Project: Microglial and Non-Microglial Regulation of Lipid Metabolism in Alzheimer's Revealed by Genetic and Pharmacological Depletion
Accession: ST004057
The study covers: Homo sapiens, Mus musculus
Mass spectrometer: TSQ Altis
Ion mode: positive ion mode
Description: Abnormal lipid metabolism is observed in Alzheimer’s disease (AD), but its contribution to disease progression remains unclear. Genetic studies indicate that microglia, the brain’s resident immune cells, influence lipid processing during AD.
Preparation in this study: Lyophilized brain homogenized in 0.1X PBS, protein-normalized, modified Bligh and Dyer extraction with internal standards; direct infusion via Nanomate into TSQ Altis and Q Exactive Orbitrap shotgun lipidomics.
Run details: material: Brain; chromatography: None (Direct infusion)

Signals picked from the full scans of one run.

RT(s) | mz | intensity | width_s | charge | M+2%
393 | 623.5 | 2.3e5 | 19 | - | -
393 | 885.0 | 1.8e5 | 25 | - | -
393 | 716.9 | 1.7e5 | 7 | - | -
394 | 893.2 | 2.7e5 | 13 | - | -
394 | 644.8 | 2.6e5 | 16 | - | -
394 | 643.0 | 2.6e5 | 10 | - | -
394 | 611.1 | 2.6e5 | 8 | - | -
394 | 993.9 | 2.3e5 | 9 | - | -
394 | 634.9 | 2.3e5 | 10 | - | -
394 | 629.9 | 2.2e5 | 10 | - | -
394 | 932.3 | 2.1e5 | 12 | - | -
395 | 856.2 | 2.9e5 | 5 | - | -
395 | 989.3 | 2.8e5 | 9 | 1 | -
395 | 955.6 | 2.8e5 | 8 | - | -
395 | 618.8 | 2.8e5 | 18 | - | -
395 | 675.1 | 2.7e5 | 6 | - | -
395 | 968.4 | 2.7e5 | 75 | - | -
395 | 674.0 | 2.4e5 | 7 | - | -
395 | 653.1 | 2.4e5 | 7 | - | -
395 | 677.3 | 2.1e5 | 10 | - | -
395 | 729.0 | 1.9e5 | 6 | - | -
396 | 712.8 | 3.0e5 | 10 | - | -
396 | 995.3 | 2.7e5 | 16 | - | -
396 | 615.0 | 2.4e5 | 16 | - | -
396 | 687.0 | 2.4e5 | 5 | - | -
396 | 658.0 | 2.2e5 | 6 | - | -
396 | 979.4 | 2.2e5 | 25 | - | -
396 | 964.4 | 2.0e5 | 14 | - | -
396 | 853.2 | 3.0e5 | 6 | - | -
396 | 987.6 | 2.8e5 | 48 | - | -
396 | 891.1 | 2.8e5 | 19 | - | -
396 | 874.1 | 2.8e5 | 11 | - | -
396 | 613.1 | 2.5e5 | 8 | - | -
396 | 718.9 | 2.4e5 | 11 | - | -
396 | 983.3 | 2.2e5 | 20 | - | -
396 | 913.3 | 2.2e5 | 7 | - | -
396 | 670.9 | 2.0e5 | 7 | - | -
396 | 899.0 | 1.9e5 | 6 | - | -
396 | 907.4 | 1.8e5 | 9 | - | -
396 | 627.0 | 1.8e5 | 8 | - | -
396 | 649.8 | 1.7e5 | 5 | - | -
396 | 847.9 | 1.6e5 | 5 | - | -
397 | 989.6 | 2.8e5 | 85 | - | -
397 | 659.3 | 2.6e5 | 14 | - | -
397 | 881.9 | 2.5e5 | 24 | - | -
397 | 869.2 | 2.5e5 | 14 | - | -
397 | 705.8 | 2.5e5 | 14 | - | -
397 | 664.2 | 2.4e5 | 22 | - | -
397 | 926.3 | 2.2e5 | 22 | - | -
397 | 867.9 | 2.0e5 | 10 | - | -
398 | 954.4 | 2.7e5 | 45 | - | -
398 | 610.8 | 2.4e5 | 14 | - | -
398 | 877.0 | 2.3e5 | 17 | - | -
398 | 970.6 | 2.1e5 | 11 | - | -
398 | 925.9 | 2.0e5 | 8 | - | -
398 | 920.2 | 1.8e5 | 7 | - | -
399 | 914.7 | 3.0e5 | 4 | - | -
399 | 732.1 | 2.9e5 | 6 | - | -
399 | 871.6 | 2.9e5 | 55 | - | -
399 | 725.9 | 2.6e5 | 18 | - | -
399 | 619.8 | 2.5e5 | 29 | - | -
399 | 981.6 | 2.4e5 | 18 | - | -
399 | 992.2 | 2.3e5 | 17 | - | -
399 | 933.0 | 2.1e5 | 6 | - | -
399 | 887.0 | 1.8e5 | 10 | - | -
400 | 911.9 | 3.1e5 | 5 | - | -
400 | 878.3 | 2.6e5 | 6 | - | -
400 | 611.4 | 2.6e5 | 4 | - | -
400 | 918.1 | 2.2e5 | 6 | - | -
400 | 953.8 | 2.4e5 | 6 | - | -
400 | 995.6 | 2.4e5 | 31 | - | -
400 | 883.2 | 2.2e5 | 8 | - | -
401 | 661.4 | 2.6e5 | 6 | - | -
401 | 617.7 | 2.5e5 | 14 | - | -
401 | 980.1 | 2.3e5 | 23 | - | -
401 | 605.0 | 2.3e5 | 6 | - | -
401 | 864.1 | 2.2e5 | 6 | - | -
402 | 748.0 | 2.5e5 | 10 | - | -
402 | 935.8 | 2.3e5 | 7 | - | -
402 | 959.7 | 2.1e5 | 13 | - | -
403 | 716.4 | 2.9e5 | 25 | - | -
403 | 622.0 | 2.4e5 | 18 | - | -
403 | 922.9 | 2.2e5 | 22 | - | -
403 | 976.1 | 1.8e5 | 6 | - | -
404 | 675.8 | 2.6e5 | 30 | - | -
404 | 674.9 | 2.4e5 | 6 | - | -
404 | 880.9 | 2.1e5 | 14 | - | -
404 | 957.3 | 2.0e5 | 18 | - | -
404 | 620.1 | 2.5e5 | 9 | - | -
404 | 719.5 | 2.3e5 | 38 | - | -
404 | 908.8 | 2.0e5 | 17 | - | -
405 | 915.3 | 2.9e5 | 16 | - | -
405 | 751.1 | 2.6e5 | 7 | - | -
405 | 954.8 | 2.3e5 | 14 | - | -
405 | 990.3 | 2.1e5 | 10 | - | -
405 | 623.9 | 2.1e5 | 8 | - | -
406 | 660.3 | 2.6e5 | 15 | - | -
406 | 886.3 | 2.3e5 | 4 | - | -
406 | 657.0 | 2.2e5 | 16 | - | -
406 | 655.9 | 2.0e5 | 6 | - | -
